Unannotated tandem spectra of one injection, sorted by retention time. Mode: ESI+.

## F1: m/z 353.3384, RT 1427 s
109.1008 100
123.1165 83
151.1478 81
111.1164 62
137.1322 58
353.3354 52
97.1007 51
191.1790 49
95.0850 41
149.1322 33
165.1634 27
193.1947 25
125.1321 23
127.1114 20
177.1634 15
179.1789 14
233.2257 12
163.1478 12
317.3192 11
135.1165 10
205.1945 10
207.2102 9
275.2725 8
247.2413 7
121.1008 7
167.1426 7
219.2100 7
221.2259 5

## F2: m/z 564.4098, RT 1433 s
480.4459 100
508.4431 40
481.4407 21
546.4527 17
547.4345 12
509.4265 9
437.0887 6
436.2152 6
309.2142 5
504.4931 4
424.4559 3

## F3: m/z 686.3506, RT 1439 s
669.5208 100
668.7846 9
667.9910 4
431.1325 4
459.2758 4
299.2206 3
343.2649 3
651.4801 3
625.5239 2

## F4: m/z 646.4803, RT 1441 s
534.4233 100
518.4824 34
631.5383 24
599.5796 22
541.6027 13
475.4528 12
517.4850 10
492.4087 8
560.5538 8
432.4693 6
574.4782 4
487.4715 3
628.5187 3
535.4763 3
431.3745 3
391.1247 3
488.4913 3
363.3399 2

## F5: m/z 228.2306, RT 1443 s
210.1718 100
88.1053 63
211.1223 56
193.1852 51
102.0511 44
168.1003 25
116.1104 18
192.2360 16
128.0319 14
170.1459 14
130.0363 10
186.1892 10
151.0952 9
175.1737 9
74.0225 8
183.1338 8
184.2173 7
100.0473 7
154.0551 7
172.1833 7
57.0327 6
72.0957 5
139.0470 5
152.9022 5
158.0735 5
126.1436 4
169.2170 4
81.0105 4

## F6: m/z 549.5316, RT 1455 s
282.2192 100
268.1846 50
532.5132 19
531.4298 9
184.0122 5
294.2079 5
265.2534 3
491.4616 3
489.4794 3

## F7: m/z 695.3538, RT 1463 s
635.5230 100
677.5280 87
610.4169 52
678.4971 50
637.5873 44
414.2608 36
660.4825 33
597.5726 33
676.8826 32
651.6285 28
659.4997 27
636.8541 24
580.5865 21
511.5945 20
413.2646 19
613.8505 19
621.9283 18
477.3502 16
633.2852 16
577.0600 16
611.1917 16
607.5447 16
485.2565 16
481.3604 15
549.4763 14
579.4898 14
465.3444 13
656.5562 13

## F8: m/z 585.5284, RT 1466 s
568.5017 100
304.3139 90
567.5099 81
445.4710 44
527.3860 40
487.3534 29
444.4010 29
525.3274 25
550.3996 25
455.4915 18
249.1302 18
526.5170 17
469.4587 17
501.4545 17
365.3242 17
503.9177 15
558.6378 15
219.2620 15
529.4514 15
510.9043 14
177.1121 14
282.2939 14
497.6564 14
512.5891 13
500.7352 13
528.3383 13
427.3435 12
412.4051 11

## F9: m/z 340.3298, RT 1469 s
322.2841 100
267.2725 30
280.3525 25
298.3326 21
304.2910 19
291.2688 15
323.2768 15
305.2753 10
186.0522 9
228.2526 8
262.9965 7
281.2787 7
151.1975 6
172.1251 6
256.1631 6
251.1444 6
270.1246 6
221.1724 5
325.1228 5
242.0903 5
193.0889 4
200.1451 4
295.2592 4
183.0813 4
284.2214 4
282.2315 4
191.1203 4
309.3729 4

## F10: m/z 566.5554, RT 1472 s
284.3004 100
283.3089 96
285.3125 35
282.2878 33
548.4410 12
506.4971 6
549.5540 6
267.3045 4
248.2878 4
266.2490 4
448.5361 2
249.2689 2
505.6023 2

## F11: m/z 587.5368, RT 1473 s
306.2342 100
446.3434 37
282.3146 36
569.4496 30
446.9486 18
289.2110 17
570.4639 17
529.4855 11
271.1949 10
527.4893 9
489.4127 9
370.2350 9
307.0765 5
552.5507 5
530.4787 4
344.2994 4
471.1982 4
325.2025 3
247.2455 3
551.6495 3
502.7531 3
371.1531 3
425.2451 3
447.6589 3
441.4618 2
541.4887 2
341.3716 2
443.3722 2

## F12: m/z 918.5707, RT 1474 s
581.2403 100
637.3021 32
525.1773 23
393.0847 7
282.2776 2

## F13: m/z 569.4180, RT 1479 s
288.2149 100
569.4227 92
551.4361 35
428.1348 21
552.4488 13
428.9905 12
509.4509 11
533.5632 8
285.2293 6
525.3089 6
481.3752 5
439.3776 5
510.3567 5
511.2556 5
495.3416 4
282.3206 4
508.3510 4
534.4525 4
546.6517 4
560.5674 3
540.1494 3
283.2552 3
541.2596 3
441.7376 3
523.5591 3
363.2220 3
497.5118 3
532.4496 3

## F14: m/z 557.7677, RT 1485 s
540.5837 100
539.5084 67
522.6498 38
515.3846 37
541.6635 34
497.3816 27
417.4237 18
416.6934 16
521.5675 16
469.4405 15
523.6232 13
427.4796 11
459.2190 11
499.4330 11
311.2983 10
529.5095 9
293.2265 9
418.4109 9
425.3784 9
495.4951 8
549.5931 8
299.1343 8
164.0118 8
528.0889 8
359.2073 8
443.3606 7
500.3979 7
414.4332 7

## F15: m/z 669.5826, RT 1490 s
613.3505 100
614.4128 31
651.4868 23
388.1896 17
529.2151 15
652.5145 10
369.2055 9
387.2595 8
609.3817 6
571.5529 6
528.3257 5
638.4584 5
611.4308 5
484.4726 4
481.4205 4
634.4475 4
557.3017 4
623.5379 4
485.3907 3
437.3194 3
389.3436 3
610.4287 3
639.3624 3
599.9459 3
572.3434 3
633.3208 2
497.4713 2
612.5195 2

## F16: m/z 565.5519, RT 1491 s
283.2820 100
282.2883 55
284.2783 53
266.2809 3
265.3061 2
248.2976 2

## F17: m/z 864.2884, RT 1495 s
846.7731 100
583.4055 66
804.7071 58
846.1161 49
847.5029 40
776.7325 37
679.6262 35
582.3846 32
580.5624 31
855.4570 31
828.4921 27
820.1158 26
752.8073 26
779.3187 23
822.3756 23
766.6616 22
805.6746 21
707.4401 21
820.8857 20
593.7521 19
594.5165 18
495.5543 18
806.7573 16
539.5396 15
807.4894 14
613.6208 14
731.4654 13
439.4331 13

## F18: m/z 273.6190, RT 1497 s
255.2650 100
256.2453 25
201.2321 16
214.1694 13
230.0292 12
245.9296 11
217.1914 10
185.2398 9
231.1275 8
227.1698 8
149.0559 7
213.2086 6
159.1761 6
135.0948 5
95.1102 5
189.0099 5
264.7651 5
192.0093 5
147.1884 4
211.2351 3
177.1782 3
139.1698 3
173.0933 3
232.2935 3
257.1478 3
199.1929 3
204.2117 2
186.1941 2

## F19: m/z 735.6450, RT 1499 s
594.7895 100
717.6115 52
718.5435 40
454.2484 29
675.6795 27
699.7551 23
647.6226 17
453.3202 17
637.5668 16
704.9611 15
546.4738 14
455.2802 13
638.7645 13
704.0105 11
651.5283 11
184.1714 11
603.5015 10
427.2548 9
621.5472 9
661.7106 9
654.5088 9
660.5458 9
708.6199 8
395.3112 8
662.4243 8
595.6632 8
678.5450 8
547.5914 8

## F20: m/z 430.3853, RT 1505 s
311.2934 100
430.3878 86

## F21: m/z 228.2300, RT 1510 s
210.1102 100
211.1071 51
192.1304 24
102.0114 24
193.1579 17
88.1109 14
128.0620 9
157.0691 7
168.0402 7
186.1405 7
116.1112 5
170.0779 5
125.0349 5
209.0772 5
144.0697 4
172.2048 4
171.1312 4
74.0685 4
158.0812 4
167.1145 4
129.1339 4
136.1463 3
111.1321 3
114.0424 3
150.0448 3
138.0833 2
126.0496 2
139.0663 2

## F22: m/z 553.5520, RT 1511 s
283.2510 100
284.2408 54
271.2567 49
282.2294 49
270.2518 28
272.2504 27
535.3948 4
266.1850 3
248.3058 3

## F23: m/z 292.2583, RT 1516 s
274.2150 100
275.1723 97
292.2565 42
273.2752 20
257.2157 18
248.2401 17
123.0630 17
232.2626 16
264.2429 14
231.1451 13
207.0224 13
151.1855 12
180.0740 11
256.1646 11
192.0945 10
239.1578 10
168.0887 10
164.1855 10
203.2302 10
124.0985 8
163.1568 8
235.2375 8
169.0844 7
97.1068 7
177.0440 7
185.1197 6
191.1605 6
234.1907 6

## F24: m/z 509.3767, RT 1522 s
491.3845 100
282.2499 82
240.0490 81
437.3029 68
449.4231 51
180.9429 39
492.3062 21
490.4568 19

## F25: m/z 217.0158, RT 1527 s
157.0477 100
172.9990 85
199.0517 85
155.0223 60
175.0651 29
161.0571 15
189.0707 14
128.9607 13
147.0522 12
133.0621 12
122.9331 11
173.9822 10
155.9840 9
114.1092 8
158.9704 8
121.0897 7
111.1464 6
160.0979 6
198.2193 5
115.0727 5
149.0603 5
105.1288 4
109.0393 4
83.0791 3
117.0311 3
116.0091 3
143.9209 2
99.0304 2

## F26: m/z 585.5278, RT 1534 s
304.2565 100
444.3574 63
585.5228 51
445.1787 34
567.4988 18
527.5033 12
515.4024 9
277.8298 8
568.3779 7
488.4756 6
413.2983 6
453.3266 6
239.1870 5
398.1057 5
550.3867 5
366.3457 5
579.2397 5
463.4632 5
456.4549 4
529.3718 4
432.2729 4
431.4884 4
439.2816 4
213.1501 4
319.2797 4
548.9656 4
524.4480 4
525.4904 3

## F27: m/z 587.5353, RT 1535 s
531.2632 100
223.9138 17
261.0754 16
462.8888 15
271.0499 15
102.0995 14
127.8316 14
219.9124 14
105.9501 12
224.2760 11

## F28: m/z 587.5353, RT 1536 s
531.2644 100
569.4190 79
570.4364 39
282.3183 34
306.2404 34
446.5138 34
532.3369 30
452.4306 26
551.3721 13
529.5319 13
528.5137 11
499.3205 11
527.4133 11
541.4865 10
476.3056 10
271.2310 9
513.3486 8
289.3589 8
489.2973 8
344.2184 7
571.5074 7
455.2651 6
292.2363 6
397.2862 6
487.4296 6
503.0571 6
367.2657 5
552.3535 5

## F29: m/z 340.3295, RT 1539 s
322.3016 100
323.2852 28
269.1918 23
312.2506 23
309.2862 19
298.1533 8
270.2168 7
266.2648 6
281.1603 5
242.1145 5
228.2218 5
284.1483 5
256.1504 5
280.1682 4
325.0798 4
305.3091 4
304.2592 4
166.1614 3
214.0272 3
248.2142 3
186.0730 3
150.1039 3
295.2768 3
171.8391 3
223.1029 2
291.2482 2
265.2595 2
136.1351 2

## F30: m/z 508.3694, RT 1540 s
240.0580 100
490.4225 59
180.9753 50
184.0107 24
104.0771 23
491.4196 20
367.3429 19
437.3940 18
489.5082 14
448.4916 12
449.4984 11
124.9399 9
421.3432 8
447.4896 7
227.0646 6
450.4668 5
446.4463 5
375.3827 4
420.4778 4
390.4438 4
282.2770 4

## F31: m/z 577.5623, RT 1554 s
296.2901 100
308.3264 35
559.4907 22
517.5413 14
560.4879 14
282.3173 12
436.4443 9
265.3183 7
568.9607 5
435.7746 5
291.2603 5
503.4645 5
270.3047 5
295.3575 4
455.4613 3
541.7054 3
437.2210 3
518.5066 3
519.4561 3
239.1791 3
489.4604 3
514.4481 3
247.1908 2
294.3150 2
360.2031 2
558.6045 2
273.3364 2
321.3388 2

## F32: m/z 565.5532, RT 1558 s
283.2870 100
284.2778 55
282.2788 53
266.2518 4
248.2490 3
265.2591 2

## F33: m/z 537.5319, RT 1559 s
282.2280 100
256.1939 44
520.2820 21
519.3906 19
477.4158 15
463.3500 7
521.1710 6
405.4007 5
283.2424 4
505.1715 4
504.1010 4
265.3001 4
449.4556 3
479.3277 3
465.4097 3
281.1907 3
452.3900 2
478.3704 2

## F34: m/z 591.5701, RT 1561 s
396.1678 100
397.1731 30
128.9527 13
187.0721 10
277.1183 10
309.2396 10
339.2022 8
309.7430 5
573.5065 5
308.7399 5
441.0753 4
259.7903 4
515.4858 4
442.1263 4
121.1370 4
567.3118 4
399.0842 4
490.1437 4
186.0202 4
458.1444 4
270.8850 4

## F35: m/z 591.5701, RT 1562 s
573.5641 100
309.3024 83
283.2409 46
308.3203 43
310.3656 41
296.3302 38
396.1406 35
450.6528 35
574.5641 33
397.2793 30
533.3594 24
503.4838 15
449.7035 14
531.5362 13
505.5244 10
293.3226 10
534.3057 9
292.3035 9
451.4743 9
398.3734 8
555.4261 8
529.2903 8
507.0865 8
284.3339 8
291.3577 7
575.5718 7
532.4243 7
274.3389 6

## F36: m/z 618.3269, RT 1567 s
618.3257 100
336.1837 27
542.4498 11
128.9527 7
337.1932 6
506.4049 5
533.1373 4
330.6531 3
341.0493 3
276.9995 3
422.1451 3
556.2849 3
440.1256 3
305.7977 3
153.1618 3
446.9834 3
111.9743 3

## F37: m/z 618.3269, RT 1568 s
336.2787 100
533.3619 85
600.4702 72
599.6140 48
601.5154 45
542.6098 36
562.4346 28
557.7981 28
543.5210 27
337.2967 27
559.7889 25
558.6968 24
400.2322 21
534.2004 18
461.5388 17
488.4753 15
464.4977 15
583.6569 15
463.4177 14
560.6207 13
320.2868 13
582.5496 13
447.3938 13
541.7105 13
609.4463 13
351.3025 13
394.3778 12
586.7098 12

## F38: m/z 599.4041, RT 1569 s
220.1770 100
219.1736 90
221.1802 42
319.2402 4
128.9528 3
318.2397 3
525.1423 3
180.1383 3
138.0765 2

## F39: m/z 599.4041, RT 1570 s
220.1301 100
219.1115 82
221.1065 38
582.3366 36
581.4084 17
526.3453 7
525.4724 5
203.0842 4
539.3915 4
590.7166 3
476.4962 2
563.4349 2
319.3214 2

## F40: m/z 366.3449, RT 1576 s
348.2946 100
349.3735 31
324.3723 30
254.2773 18
240.1955 16
268.2635 15
296.3089 13
282.3019 13
330.2958 12
226.1472 12
310.3363 12
123.0583 10
212.1826 9
198.1489 9
331.3836 9
338.3322 8
306.2457 7
311.3628 6
192.0871 5
292.2739 5
281.0880 5
309.1425 4
184.0844 4
124.0461 4
307.1815 4
170.1100 4
305.2121 4
251.1343 4

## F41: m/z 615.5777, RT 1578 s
128.9528 100
318.2423 22
140.1436 16
310.8814 14
501.2235 14
288.7294 13
260.1517 13
257.2361 12
424.5182 12
247.7747 11
331.2490 11
185.0146 11
477.2613 11
133.8972 10

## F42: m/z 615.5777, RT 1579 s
308.2612 100
503.4571 53
597.5964 33
598.5663 24
502.5929 20
504.5089 17
291.2844 15
530.3159 13
531.2396 13
555.4372 12
334.2721 12
476.5394 12
318.2886 10
346.2473 10
283.3477 7
273.1797 7
515.2880 6
557.4880 6
541.5798 6
587.7782 6
282.3301 6
573.0896 5
310.9064 5
579.4417 5
571.5540 5
335.2734 5
485.3939 5
481.0874 5

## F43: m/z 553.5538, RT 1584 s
283.2560 100
271.2566 68
284.2549 64
282.2787 58
270.2697 49
272.2435 21
535.4278 9
266.2261 5
536.5367 4
311.3024 3
493.3692 2
248.2610 2
481.5492 2
199.1817 2

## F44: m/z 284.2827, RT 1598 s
266.2356 100
267.2128 56
248.2337 52
249.2220 29
247.2343 5
164.1093 4
265.2543 4
199.1736 3
150.0511 3
213.1672 3
178.1479 3
227.1974 3
185.1478 3
143.0511 3
152.1364 2
157.0955 2
128.0290 2
129.0404 2
95.0364 2
171.0911 2
114.0515 2
192.1249 2
149.0576 2
97.0495 2
142.0500 2
135.0474 2
112.0642 2
109.0307 2

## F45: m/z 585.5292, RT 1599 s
567.4255 100
304.2606 66
568.4520 61
525.3859 43
527.4083 35
501.0779 26
503.1722 19
569.4336 19
513.5280 19
549.4415 16
550.4682 14
529.2233 13
469.4671 12
543.3705 11
318.2188 11
391.2994 11
327.3937 9
371.2708 9
219.9929 8
539.4948 8
411.4196 8
497.2874 8
413.4446 8
311.3273 8
523.3253 8
348.1201 7
377.3348 7
511.4175 7

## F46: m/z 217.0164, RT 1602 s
157.0247 100
155.0614 43
173.0305 40
198.9670 33
175.0156 22
161.0363 21
147.1014 11
132.9968 11
158.1048 11
95.0407 9
135.1078 8
175.9452 6
114.9306 5
189.1375 5
107.0488 5
119.0269 5
174.0743 4
142.1694 3
159.1013 3
171.1008 2

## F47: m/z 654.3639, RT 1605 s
637.4384 100
636.5128 11
569.3757 5
596.5687 4
594.5361 4
618.4990 2
269.3128 2
593.7928 2
195.0036 2
280.3181 2

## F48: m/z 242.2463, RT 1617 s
224.2003 100
225.2593 80
182.0087 24
206.1888 18
102.1250 13
200.0717 12
88.1249 11
182.9748 11
201.0300 10
188.1813 8
116.0408 8
197.1355 6
170.1806 6
172.0823 5
212.2430 5
169.1548 5
111.0814 4
186.2268 4
171.1593 4
152.1157 4
184.1295 4
142.1293 3
185.0706 3
115.0200 3
223.0985 3
149.0900 3
196.1832 3
143.1361 3

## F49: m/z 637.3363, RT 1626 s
637.3397 100
581.2799 96
353.1862 96
525.2183 24
165.0305 13
297.1238 11
241.0616 7
229.0979 3
393.0857 2
239.0824 2

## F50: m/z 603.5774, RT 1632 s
308.2751 100
296.2968 39
603.5720 18
291.2545 16
273.2268 7
585.5215 7
545.4772 6
543.5662 4
586.5274 4
491.5418 2

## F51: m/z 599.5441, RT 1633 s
581.4505 100
582.3698 85
515.2057 31
543.3138 26
539.3698 25
514.2131 21
591.0598 20
540.5424 19
541.4716 18
563.5615 18
555.2689 15
460.5606 15
517.4698 15
488.4148 14
583.5148 13
479.3161 13
304.2429 13
487.4557 12
318.3877 12
527.5116 12
542.1995 12
371.4114 11
564.6540 11
553.8374 11
235.0595 10
455.3625 10
521.3690 9
241.1086 9

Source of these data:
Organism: Homo sapiens
Mass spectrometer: LTQ Orbitrap Velos
Run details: method: lipidomics, positive mode; treatment: icMERS-CoV infection; material: Calu-3 2B4 cells; time: 18 hours
Title: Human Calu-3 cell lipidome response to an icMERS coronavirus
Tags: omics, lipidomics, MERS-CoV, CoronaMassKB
